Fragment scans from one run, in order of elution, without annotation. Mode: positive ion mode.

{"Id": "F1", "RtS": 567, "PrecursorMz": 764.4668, "msms": [[226.951, 100.00], [158.966, 81.59], [560.492, 25.51], [200.951, 15.15], [216.914, 14.22], [561.511, 12.90], [244.981, 8.11], [270.980, 7.81], [294.943, 7.81], [227.958, 7.11], [200.925, 6.41], [292.969, 6.11], [421.892, 6.03], [354.881, 5.87]]}

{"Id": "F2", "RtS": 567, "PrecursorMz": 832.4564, "msms": [[226.950, 100.00], [158.962, 33.69], [239.090, 20.54], [355.069, 17.32], [299.065, 17.27], [200.953, 11.44], [560.497, 9.70], [294.940, 9.62], [359.024, 9.18], [216.923, 7.70], [362.932, 6.79], [356.075, 6.74], [225.047, 6.31], [356.043, 6.05]]}

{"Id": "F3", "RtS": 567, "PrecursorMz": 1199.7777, "msms": [[1199.779, 100.00], [226.950, 9.30], [560.492, 3.11], [362.913, 3.01], [498.902, 2.49], [1197.745, 2.45], [921.600, 2.32], [724.753, 2.25], [488.866, 2.13], [556.791, 1.98], [270.994, 1.93], [430.941, 1.93], [437.188, 1.91], [524.825, 1.76]]}

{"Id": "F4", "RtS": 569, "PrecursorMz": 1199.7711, "msms": [[1199.785, 100.00], [226.954, 41.26], [158.962, 15.32], [692.832, 12.70], [430.915, 11.90], [420.888, 10.87], [362.915, 9.60], [226.901, 8.17], [657.457, 7.54], [560.462, 6.90], [294.946, 6.82], [336.923, 6.27], [760.819, 6.11], [1197.740, 6.03]]}

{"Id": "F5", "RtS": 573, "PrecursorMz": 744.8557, "msms": [[200.951, 100.00], [336.924, 36.96], [184.070, 20.56], [226.948, 19.14], [270.971, 12.72], [158.965, 10.86], [404.910, 9.91], [134.998, 5.78], [268.935, 4.75], [362.915, 4.16], [472.907, 4.16], [146.977, 3.52], [405.913, 3.49], [327.197, 3.29]]}

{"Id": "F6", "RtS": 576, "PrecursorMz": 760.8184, "msms": [[226.949, 100.00], [200.951, 29.35], [216.921, 24.19], [158.962, 16.78], [352.895, 15.25], [218.916, 11.30], [227.953, 9.14], [362.917, 9.00], [294.928, 7.26], [354.889, 6.68], [420.886, 5.39], [310.927, 4.67], [294.885, 4.47], [420.857, 4.38]]}

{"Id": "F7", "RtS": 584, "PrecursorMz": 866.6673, "msms": [[866.667, 100.00], [226.951, 77.73], [158.963, 34.23], [200.955, 19.73], [336.914, 19.18], [337.108, 15.14], [227.953, 13.32], [184.074, 11.02], [135.003, 10.46], [270.982, 10.46], [294.944, 10.30], [378.896, 9.43], [226.894, 8.72], [394.894, 8.56]]}

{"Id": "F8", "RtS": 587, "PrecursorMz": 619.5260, "msms": [[619.528, 100.00], [323.255, 40.75], [617.508, 29.57], [539.993, 27.39], [477.985, 21.23], [200.950, 20.70], [321.229, 19.06], [393.967, 17.93], [324.262, 16.58], [455.999, 14.78], [557.996, 9.75], [391.961, 9.53], [218.918, 8.18], [216.928, 7.80]]}

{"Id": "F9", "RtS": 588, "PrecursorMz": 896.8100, "msms": [[226.952, 100.00], [216.922, 33.18], [352.899, 25.68], [200.955, 15.17], [362.925, 14.28], [420.885, 13.94], [158.967, 13.18], [216.887, 10.71], [270.976, 10.30], [218.917, 9.75], [558.924, 8.38], [226.907, 7.76], [200.924, 7.69], [422.890, 7.14]]}

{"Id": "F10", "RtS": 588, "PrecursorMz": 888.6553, "msms": [[226.953, 100.00], [158.964, 32.67], [685.439, 11.30], [686.453, 8.84], [430.918, 7.29], [420.889, 6.80], [294.934, 6.76], [336.935, 6.47], [498.902, 5.53], [228.959, 4.30], [352.903, 4.10], [619.528, 4.01], [404.910, 3.60], [474.913, 3.52]]}

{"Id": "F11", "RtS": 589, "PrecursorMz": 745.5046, "msms": [[200.953, 100.00], [336.918, 20.46], [685.422, 17.75], [270.984, 14.82], [226.946, 11.69], [686.416, 10.96], [135.002, 8.72], [404.909, 8.61], [685.376, 6.52], [202.965, 6.47], [472.898, 6.42], [216.920, 5.27], [184.070, 5.06], [676.569, 5.06]]}

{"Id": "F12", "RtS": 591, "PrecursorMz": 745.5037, "msms": [[200.952, 100.00], [336.923, 20.58], [270.978, 16.08], [226.951, 15.81], [135.000, 15.54], [184.068, 13.18], [404.902, 8.63], [362.926, 8.09], [472.899, 8.04], [685.433, 5.63], [158.966, 5.30], [268.936, 5.30], [743.592, 5.04], [269.998, 4.77]]}

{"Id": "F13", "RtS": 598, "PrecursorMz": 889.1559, "msms": [[226.952, 100.00], [158.961, 20.53], [362.926, 11.19], [294.932, 7.90], [430.923, 7.90], [200.951, 7.01], [216.918, 5.79], [270.985, 5.56], [352.888, 5.51], [379.923, 5.45], [270.950, 5.29], [227.945, 5.01], [608.898, 4.90], [685.444, 4.79]]}

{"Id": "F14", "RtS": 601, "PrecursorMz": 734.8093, "msms": [[226.951, 100.00], [158.962, 24.50], [200.955, 21.20], [362.914, 10.69], [270.975, 8.30], [336.923, 7.96], [294.940, 7.22], [216.917, 5.80], [337.943, 5.51], [352.920, 5.51], [256.905, 5.46], [132.984, 5.17], [324.903, 5.17], [257.976, 4.95]]}

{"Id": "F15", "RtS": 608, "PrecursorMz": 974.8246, "msms": [[226.951, 100.00], [430.914, 55.18], [362.926, 39.53], [158.965, 27.66], [294.935, 12.92], [200.951, 11.56], [566.892, 10.79], [498.900, 10.50], [336.927, 9.44], [634.882, 8.18], [702.851, 7.45], [566.859, 7.16], [363.938, 6.87], [270.983, 5.47]]}

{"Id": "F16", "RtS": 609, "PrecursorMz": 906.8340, "msms": [[226.952, 100.00], [430.914, 29.91], [362.928, 25.10], [158.967, 11.63], [294.933, 11.15], [498.901, 6.34], [431.924, 5.22], [226.900, 5.08], [227.957, 4.73], [200.953, 4.14], [566.887, 4.09], [218.922, 3.10], [327.225, 2.81], [903.684, 2.43]]}

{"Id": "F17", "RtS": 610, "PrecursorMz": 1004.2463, "msms": [[1004.244, 100.00], [226.951, 94.62], [430.911, 26.53], [362.908, 19.59], [200.952, 13.30], [158.965, 13.18], [294.944, 11.67], [362.940, 10.94], [270.975, 9.24], [336.930, 9.17], [598.843, 8.65], [394.876, 8.32], [498.891, 7.60], [464.873, 7.08]]}

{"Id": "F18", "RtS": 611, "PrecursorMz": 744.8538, "msms": [[200.952, 100.00], [226.950, 28.32], [270.977, 18.64], [336.936, 15.42], [609.483, 11.08], [135.005, 9.01], [327.230, 7.81], [184.071, 6.82], [328.227, 5.46], [226.919, 5.29], [216.915, 4.46], [336.878, 4.34], [203.031, 3.80], [406.942, 3.80]]}

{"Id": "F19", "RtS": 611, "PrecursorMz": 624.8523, "msms": [[622.029, 100.00], [216.922, 39.26], [226.948, 38.55], [623.032, 29.52], [540.008, 15.47], [158.965, 14.43], [218.917, 12.12], [200.950, 11.13], [477.984, 9.20], [621.931, 8.04], [413.977, 7.42], [457.965, 6.97], [475.994, 6.97], [393.974, 5.73]]}

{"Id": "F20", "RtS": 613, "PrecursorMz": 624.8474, "msms": [[622.033, 100.00], [216.927, 30.49], [540.012, 27.37], [226.947, 20.89], [623.036, 18.77], [158.963, 14.71], [621.932, 10.12], [135.003, 8.35], [200.950, 7.92], [218.905, 6.57], [289.940, 6.57], [340.344, 6.32], [413.968, 6.27], [558.010, 6.23]]}

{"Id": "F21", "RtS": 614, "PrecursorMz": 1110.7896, "msms": [[226.951, 100.00], [430.912, 44.56], [566.890, 38.92], [362.925, 32.74], [498.901, 30.54], [294.934, 16.53], [702.866, 15.80], [158.961, 12.21], [634.882, 11.48], [515.846, 9.61], [770.835, 9.61], [431.921, 8.96], [474.896, 8.23], [135.002, 7.90]]}

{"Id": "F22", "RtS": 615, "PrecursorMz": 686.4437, "msms": [[617.510, 100.00], [618.514, 49.46], [686.444, 39.91], [359.013, 16.50], [226.953, 9.60], [167.050, 7.72], [430.088, 7.63], [619.519, 7.34], [184.074, 6.80], [301.061, 6.76], [216.918, 6.57], [285.015, 5.84], [225.033, 5.55], [360.034, 5.50]]}

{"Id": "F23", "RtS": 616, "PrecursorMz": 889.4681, "msms": [[226.949, 100.00], [158.963, 33.42], [294.939, 10.53], [216.926, 7.00], [227.958, 5.22], [430.904, 4.54], [430.932, 4.48], [352.908, 3.70], [200.954, 3.67], [617.520, 3.50], [336.911, 3.40], [404.909, 2.66], [617.376, 2.66], [617.427, 2.59]]}

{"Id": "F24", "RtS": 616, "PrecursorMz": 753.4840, "msms": [[617.510, 100.00], [618.517, 27.56], [158.964, 14.21], [226.942, 10.41], [619.494, 8.10], [618.418, 7.07], [216.923, 6.94], [107.966, 6.68], [686.594, 6.43], [617.381, 6.36], [618.332, 5.40], [687.648, 5.33], [218.922, 5.21], [244.979, 4.88]]}

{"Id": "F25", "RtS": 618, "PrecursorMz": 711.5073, "msms": [[643.525, 100.00], [644.526, 39.23], [200.955, 28.66], [226.952, 12.07], [643.417, 7.15], [301.033, 6.68], [158.964, 6.48], [663.434, 5.60], [644.388, 5.40], [551.313, 5.26], [646.562, 5.26], [645.491, 5.12], [325.209, 4.79], [336.920, 4.79]]}

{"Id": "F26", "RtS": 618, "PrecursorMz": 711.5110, "msms": [[643.527, 100.00], [644.524, 49.61], [645.545, 17.80], [226.941, 16.58], [200.953, 14.75], [158.964, 10.58], [643.419, 8.99], [327.230, 7.95], [218.909, 6.97], [645.424, 6.30], [645.460, 6.05], [270.993, 5.81], [644.425, 5.51], [300.982, 4.71]]}

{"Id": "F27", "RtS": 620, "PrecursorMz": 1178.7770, "msms": [[226.950, 100.00], [430.914, 35.38], [362.924, 28.52], [430.885, 21.48], [566.890, 20.43], [498.901, 19.47], [158.959, 15.43], [702.856, 14.14], [352.899, 13.24], [200.959, 12.84], [617.486, 11.79], [838.829, 10.74], [216.927, 10.42], [420.883, 10.26]]}

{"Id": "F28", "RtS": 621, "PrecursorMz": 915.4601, "msms": [[226.953, 100.00], [158.964, 16.28], [226.921, 12.60], [200.949, 10.04], [216.921, 8.42], [294.934, 8.22], [336.934, 7.63], [270.943, 4.72], [243.945, 4.38], [270.976, 4.08], [316.246, 4.08], [227.946, 3.94], [430.916, 3.89], [362.933, 3.69]]}

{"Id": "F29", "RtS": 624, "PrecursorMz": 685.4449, "msms": [[617.512, 100.00], [618.513, 42.90], [282.277, 18.84], [216.928, 9.89], [226.944, 8.95], [619.516, 7.42], [218.921, 6.09], [200.941, 5.82], [617.295, 5.55], [283.291, 5.44], [335.253, 5.38], [664.650, 5.33], [107.963, 5.22], [284.961, 4.56]]}

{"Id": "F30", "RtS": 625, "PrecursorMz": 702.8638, "msms": [[226.950, 100.00], [158.964, 22.12], [362.928, 10.75], [227.956, 4.32], [294.936, 3.56], [430.902, 3.43]]}

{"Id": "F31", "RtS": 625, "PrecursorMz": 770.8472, "msms": [[226.951, 100.00], [704.615, 45.02], [705.617, 20.51], [158.963, 13.21], [362.926, 12.79], [294.935, 7.15], [430.920, 7.06], [227.952, 4.58], [228.955, 3.71], [158.940, 3.50], [184.072, 3.33], [704.505, 3.11], [643.548, 2.90], [704.440, 2.48]]}

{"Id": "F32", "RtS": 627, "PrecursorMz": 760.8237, "msms": [[226.952, 100.00], [216.920, 44.53], [158.967, 21.00], [218.917, 14.07], [352.903, 12.27], [420.892, 9.99], [354.894, 8.91], [336.921, 8.30], [200.944, 7.64], [421.897, 6.74], [704.625, 6.50], [227.957, 6.38], [362.911, 6.20], [404.906, 5.65]]}

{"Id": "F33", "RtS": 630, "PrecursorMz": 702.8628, "msms": [[226.952, 100.00], [158.962, 20.68], [430.910, 6.29], [362.928, 5.65], [294.939, 5.56], [227.962, 2.21]]}

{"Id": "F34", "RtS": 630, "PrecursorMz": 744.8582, "msms": [[200.952, 100.00], [336.925, 29.00], [226.951, 27.22], [270.975, 21.80], [135.001, 20.84], [184.076, 16.96], [678.600, 15.70], [158.963, 10.39], [679.616, 8.73], [678.537, 7.36], [404.855, 6.91], [270.938, 6.62], [446.898, 5.82], [226.911, 5.76]]}

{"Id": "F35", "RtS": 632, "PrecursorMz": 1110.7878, "msms": [[226.952, 100.00], [430.916, 73.24], [362.926, 49.27], [498.894, 26.03], [566.892, 25.07], [294.931, 19.86], [702.882, 17.63], [770.842, 13.56], [634.871, 12.03], [158.961, 10.50], [227.949, 9.61], [718.764, 7.51], [437.173, 7.32], [567.885, 7.19]]}

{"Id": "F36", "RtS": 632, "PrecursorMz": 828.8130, "msms": [[226.951, 100.00], [216.920, 27.34], [200.951, 18.20], [158.963, 16.89], [352.902, 13.05], [362.923, 12.43], [294.930, 11.61], [430.911, 11.06], [488.874, 10.30], [352.879, 9.89], [354.902, 9.14], [420.895, 9.06], [420.851, 8.04], [422.885, 7.90]]}

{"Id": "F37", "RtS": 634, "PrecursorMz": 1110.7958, "msms": [[226.951, 100.00], [430.913, 57.28], [362.926, 45.29], [498.888, 16.46], [294.931, 10.33], [770.853, 9.61], [634.862, 8.42], [566.892, 8.20], [158.955, 6.97], [566.858, 6.85], [634.912, 6.59], [431.917, 6.16], [702.850, 5.70], [430.837, 5.53]]}

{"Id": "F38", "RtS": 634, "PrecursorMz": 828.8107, "msms": [[226.953, 100.00], [216.921, 31.30], [352.902, 27.61], [158.962, 17.36], [200.954, 15.83], [362.916, 11.96], [218.925, 10.55], [420.888, 9.33], [294.929, 9.27], [336.929, 9.14], [270.970, 8.34], [135.006, 6.87], [227.954, 6.75], [354.902, 6.26]]}

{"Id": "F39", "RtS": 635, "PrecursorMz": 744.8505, "msms": [[200.951, 100.00], [226.951, 41.26], [336.930, 40.70], [270.975, 38.60], [135.004, 20.97], [158.965, 19.21], [216.922, 8.00], [265.968, 6.63], [679.593, 6.01], [678.606, 5.90], [404.903, 5.84], [678.544, 5.50], [472.906, 5.39], [184.061, 4.53]]}

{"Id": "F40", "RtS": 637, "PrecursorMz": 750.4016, "msms": [[709.376, 100.00], [711.377, 62.06], [710.382, 50.29], [226.949, 23.65], [712.381, 15.53], [270.972, 5.74], [158.963, 5.44], [616.562, 4.48], [711.193, 4.15], [693.362, 3.50], [134.995, 3.42], [216.916, 3.06], [218.921, 3.04], [710.255, 3.01]]}

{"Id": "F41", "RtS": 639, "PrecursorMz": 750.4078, "msms": [[709.377, 100.00], [710.385, 40.94], [711.377, 36.99], [710.329, 18.05], [712.382, 15.87], [226.947, 13.18], [158.964, 11.66], [135.003, 6.68], [184.071, 5.39], [270.979, 4.58], [616.546, 4.50], [362.932, 4.47], [216.922, 3.99], [750.401, 3.95]]}

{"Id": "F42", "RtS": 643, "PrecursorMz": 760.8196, "msms": [[226.951, 100.00], [216.923, 56.15], [158.969, 32.23], [200.955, 21.44], [270.972, 12.18], [352.902, 10.78], [200.926, 10.66], [218.915, 10.29], [420.890, 9.50], [362.925, 9.26], [294.935, 7.86], [227.964, 7.37], [354.891, 6.88], [422.867, 5.60]]}

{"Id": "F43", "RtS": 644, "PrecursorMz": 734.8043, "msms": [[226.952, 100.00], [158.962, 26.86], [362.929, 13.45], [668.596, 10.96], [430.920, 7.62], [294.939, 6.90], [326.897, 6.86], [256.959, 4.99], [430.890, 4.81], [270.976, 4.59], [200.946, 4.28], [329.242, 4.10], [244.986, 4.05], [228.955, 3.88]]}

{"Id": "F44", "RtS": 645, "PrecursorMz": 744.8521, "msms": [[200.950, 100.00], [270.974, 37.89], [226.954, 33.08], [336.921, 32.54], [158.966, 16.38], [404.917, 10.35], [336.869, 8.91], [184.071, 8.27], [679.614, 8.06], [135.004, 7.26], [268.958, 6.67], [472.917, 6.67], [265.963, 6.08], [201.953, 5.23]]}

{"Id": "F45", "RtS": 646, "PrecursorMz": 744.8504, "msms": [[200.951, 100.00], [226.950, 47.31], [270.977, 28.42], [336.930, 21.48], [135.003, 17.16], [184.070, 12.24], [472.885, 8.58], [404.893, 6.71], [158.970, 6.10], [134.019, 5.23], [268.950, 4.14], [226.901, 3.88], [201.960, 3.66], [271.973, 3.57]]}

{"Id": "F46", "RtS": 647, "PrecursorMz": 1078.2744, "msms": [[226.952, 100.00], [1078.260, 70.80], [362.924, 35.45], [430.912, 31.03], [158.966, 22.51], [294.927, 15.92], [270.980, 15.52], [498.884, 12.38], [200.947, 12.06], [702.875, 8.92], [472.904, 8.60], [363.943, 8.04], [373.062, 7.71], [437.181, 7.64]]}

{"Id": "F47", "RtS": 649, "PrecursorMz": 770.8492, "msms": [[226.951, 100.00], [158.964, 20.67], [362.923, 17.10], [430.914, 5.88], [227.952, 5.05], [294.939, 3.67], [226.887, 2.43], [363.926, 2.38]]}

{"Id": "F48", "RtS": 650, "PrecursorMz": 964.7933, "msms": [[226.951, 100.00], [158.967, 28.56], [420.879, 23.56], [362.920, 18.68], [488.881, 13.43], [294.939, 9.69], [404.905, 8.99], [430.922, 8.74], [200.952, 8.61], [422.882, 8.48], [218.915, 8.23], [216.917, 7.98], [437.155, 7.98], [608.897, 7.98]]}

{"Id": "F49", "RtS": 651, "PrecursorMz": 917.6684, "msms": [[226.951, 100.00], [158.963, 23.33], [294.937, 13.56], [917.661, 8.28], [362.924, 7.00], [430.830, 6.26], [430.910, 5.97], [498.909, 5.92], [702.854, 4.88], [650.839, 4.34], [227.955, 4.09], [172.046, 3.85], [119.984, 3.70], [216.915, 3.70]]}

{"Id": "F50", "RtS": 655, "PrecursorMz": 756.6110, "msms": [[688.613, 100.00], [686.603, 41.55], [226.954, 26.98], [158.963, 26.76], [687.598, 25.12], [689.627, 24.44], [692.616, 22.72], [619.524, 21.30], [200.953, 16.06], [619.487, 13.53], [689.571, 11.44], [362.926, 9.56], [690.617, 9.19], [352.881, 7.92]]}

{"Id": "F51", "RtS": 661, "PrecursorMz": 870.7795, "msms": [[226.950, 100.00], [158.961, 20.64], [430.914, 18.86], [362.914, 12.70], [294.937, 12.20], [227.957, 11.83], [270.969, 8.87], [200.960, 8.44], [352.894, 7.15], [336.918, 6.53], [431.918, 6.47], [228.959, 6.41], [226.896, 6.35], [498.881, 6.35]]}

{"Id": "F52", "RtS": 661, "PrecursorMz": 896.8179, "msms": [[226.949, 100.00], [158.960, 15.28], [352.885, 12.04], [362.924, 10.93], [216.908, 10.71], [422.874, 9.75], [430.914, 9.08], [227.942, 8.20], [270.970, 7.24], [200.952, 6.57], [498.860, 5.98], [218.908, 5.83], [134.997, 5.76], [420.947, 5.69]]}

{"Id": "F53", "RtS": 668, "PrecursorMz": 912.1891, "msms": [[226.950, 100.00], [362.930, 28.05], [158.964, 26.37], [430.906, 19.84], [200.954, 18.37], [336.912, 11.61], [298.027, 11.45], [243.934, 10.99], [134.998, 10.76], [437.181, 10.14], [362.897, 10.07], [356.069, 8.69], [301.058, 8.38], [270.967, 7.92]]}

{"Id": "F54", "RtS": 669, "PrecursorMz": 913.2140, "msms": [[911.217, 100.00], [913.212, 98.07], [226.948, 62.26], [911.109, 19.09], [158.961, 13.71], [200.953, 12.63], [239.099, 9.24], [430.921, 8.73], [135.008, 8.66], [362.931, 8.44], [312.036, 7.53], [336.929, 6.85], [168.058, 6.80], [294.924, 6.74]]}

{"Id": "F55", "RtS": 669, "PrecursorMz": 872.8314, "msms": [[226.952, 100.00], [158.963, 25.20], [430.905, 17.02], [200.954, 14.09], [362.927, 13.61], [362.898, 11.96], [135.002, 7.46], [498.906, 6.24], [294.936, 5.62], [532.918, 5.39], [227.956, 5.10], [270.980, 4.82], [216.908, 4.68], [226.887, 4.63]]}

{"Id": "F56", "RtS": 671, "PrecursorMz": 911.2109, "msms": [[911.214, 100.00], [226.950, 40.70], [430.914, 11.42], [362.927, 10.95], [239.093, 10.60], [299.056, 9.64], [294.936, 7.84], [357.068, 7.31], [225.041, 7.29], [158.960, 6.73], [429.073, 6.71], [360.030, 6.48], [361.021, 6.43], [241.090, 6.38]]}

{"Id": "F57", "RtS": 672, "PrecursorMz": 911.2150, "msms": [[911.216, 100.00], [226.951, 21.79], [299.062, 6.86], [239.096, 6.43], [355.072, 6.34], [357.064, 6.20], [430.912, 5.28], [429.087, 5.15], [359.030, 4.90], [362.926, 4.86], [431.077, 4.52], [225.044, 4.41], [356.067, 4.16], [158.963, 3.69]]}

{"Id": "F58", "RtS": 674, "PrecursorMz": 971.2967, "msms": [[226.952, 100.00], [430.914, 43.46], [362.925, 34.64], [158.968, 15.75], [498.884, 13.42], [294.924, 8.76], [566.880, 6.47], [294.953, 6.34], [270.990, 5.04], [634.893, 4.94], [227.960, 3.51], [702.843, 3.00], [466.153, 2.96], [540.884, 2.87]]}

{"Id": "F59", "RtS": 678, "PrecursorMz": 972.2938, "msms": [[226.950, 100.00], [362.926, 57.28], [430.914, 52.59], [498.904, 23.01], [294.937, 15.70], [158.966, 14.26], [566.879, 10.50], [634.865, 9.65], [431.921, 6.57], [702.828, 6.42], [363.919, 5.94], [702.874, 4.12], [226.884, 3.93], [362.861, 3.90]]}

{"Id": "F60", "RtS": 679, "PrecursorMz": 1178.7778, "msms": [[226.947, 100.00], [430.911, 96.39], [498.901, 51.95], [362.922, 45.07], [702.865, 34.06], [566.886, 33.59], [634.868, 24.87], [294.940, 14.79], [838.828, 14.00], [158.958, 12.67], [770.860, 9.27], [770.810, 8.87], [702.820, 8.73], [226.908, 8.40]]}

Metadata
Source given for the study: animalia
Instrument: maXis
Preparation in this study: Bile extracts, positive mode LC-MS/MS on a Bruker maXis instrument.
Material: bile
Method: positive mode LC-MS/MS, maXis
Project: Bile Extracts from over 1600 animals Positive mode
